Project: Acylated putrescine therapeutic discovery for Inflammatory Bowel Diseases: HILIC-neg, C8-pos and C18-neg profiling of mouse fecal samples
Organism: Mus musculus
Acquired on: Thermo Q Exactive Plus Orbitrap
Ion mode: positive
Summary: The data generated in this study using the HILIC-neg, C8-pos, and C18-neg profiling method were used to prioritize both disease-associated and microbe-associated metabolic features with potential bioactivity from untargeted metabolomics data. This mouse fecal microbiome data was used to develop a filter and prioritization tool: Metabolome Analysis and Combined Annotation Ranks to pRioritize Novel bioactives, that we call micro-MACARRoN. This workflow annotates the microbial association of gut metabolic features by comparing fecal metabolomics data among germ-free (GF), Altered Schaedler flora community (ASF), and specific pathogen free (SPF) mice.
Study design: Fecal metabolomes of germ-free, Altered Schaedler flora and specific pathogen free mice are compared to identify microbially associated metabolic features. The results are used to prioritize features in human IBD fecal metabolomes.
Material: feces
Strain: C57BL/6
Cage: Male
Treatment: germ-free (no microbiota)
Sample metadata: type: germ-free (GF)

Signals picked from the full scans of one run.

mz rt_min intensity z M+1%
440.824 4.33 5.7e5 - -
550.889 4.33 3.8e5 - -
404.337 4.33 3.7e5 1 26
425.215 4.33 2.5e5 1 28
488.358 4.33 2.2e5 - -
369.125 4.33 1.9e5 - -
654.458 4.33 1.9e5 1 43
390.321 4.33 1.1e6 1 25
374.363 4.33 5.6e5 1 26
659.413 4.33 5.3e5 1 42
403.233 4.33 4.6e5 1 27
309.204 4.33 4.1e5 - -
594.413 4.33 3.1e5 1 34
532.384 4.33 2.6e5 - -
576.411 4.33 1.9e5 1 38
572.400 4.34 4.6e5 2 60
444.332 4.34 2.1e5 - -
432.310 4.34 1.9e5 - -
550.388 4.34 5.9e5 - -
284.331 4.34 1.0e6 1 26
255.232 4.34 7.4e5 1 24
484.348 4.35 8.7e5 2 49
528.374 4.35 7.5e5 2 54
374.344 4.35 4.1e5 1 28
594.915 4.35 1.8e5 - -
506.361 4.35 8.5e5 2 57
462.335 4.35 5.9e5 2 55
862.610 4.35 3.1e5 1 57
504.320 4.35 2.4e5 1 24
386.327 4.35 2.1e5 - -
431.808 4.36 2.9e5 1 19
411.251 4.36 2.0e5 - -
437.349 4.37 7.4e5 1 24
468.309 4.38 4.8e5 1 25
252.045 4.40 3.1e5 - -
307.190 4.40 1.8e5 - -
529.458 4.40 4.0e5 - -
498.346 4.40 2.7e5 2 60
368.259 4.41 5.1e5 - -
449.154 4.41 8.3e5 - -
299.222 4.42 4.0e5 1 20
297.082 4.42 3.5e5 - -
328.267 4.42 5.2e5 - -
451.390 4.42 3.5e5 1 30
608.410 4.43 3.7e5 2 61
389.112 4.43 3.2e5 1 30
328.321 4.43 3.1e5 - -
413.266 4.43 2.2e5 1 31
326.378 4.43 2.1e5 1 26
306.279 4.44 2.9e5 1 25
286.238 4.44 1.9e5 - -
478.293 4.45 1.0e6 1 26
357.279 4.45 3.2e5 1 29
343.227 4.45 2.1e5 - -
518.324 4.45 5.8e5 1 29
261.242 4.45 2.8e5 1 19
308.295 4.45 2.2e5 - -
297.242 4.46 1.0e6 1 20
392.313 4.46 9.5e5 1 25
370.332 4.46 6.2e5 1 24
346.332 4.46 6.2e5 1 23
357.300 4.46 4.8e5 1 24
294.240 4.46 4.0e5 - -
623.434 4.46 3.0e5 1 29
631.921 4.46 2.1e5 2 57
413.349 4.46 2.0e5 - -
601.421 4.48 5.0e5 2 55
404.337 4.48 2.9e5 1 26
448.363 4.48 2.5e5 1 29
402.358 4.48 7.4e5 1 25
316.285 4.48 7.1e5 1 25
557.395 4.48 6.6e5 2 69
245.226 4.48 2.0e5 - -
642.422 4.48 1.9e5 1 29
263.237 4.49 9.4e5 1 21
535.382 4.49 8.1e5 2 62
272.258 4.49 7.7e5 - -
579.408 4.49 6.0e5 2 68
283.225 4.49 1.8e5 - -
513.369 4.49 7.9e5 2 63
623.936 4.49 2.2e5 - -
491.356 4.50 5.3e5 2 53
469.845 4.50 4.7e5 - -
345.229 4.50 3.9e5 - -
580.412 4.50 1.9e5 - -
344.352 4.50 1.0e6 1 26
678.479 4.50 9.1e5 - -
653.934 4.50 1.8e5 2 73
434.363 4.50 1.8e5 - -
469.343 4.51 8.8e5 1 18
331.224 4.52 7.9e5 1 20
410.324 4.52 6.3e5 - -
250.178 4.52 2.7e5 - -
340.284 4.52 2.3e5 - -
679.482 4.52 3.7e5 - -
227.128 4.53 4.7e5 1 15
348.288 4.53 2.1e5 1 28
271.154 4.53 2.3e5 - -
441.321 4.54 6.7e5 1 28
349.181 4.54 6.0e5 1 22
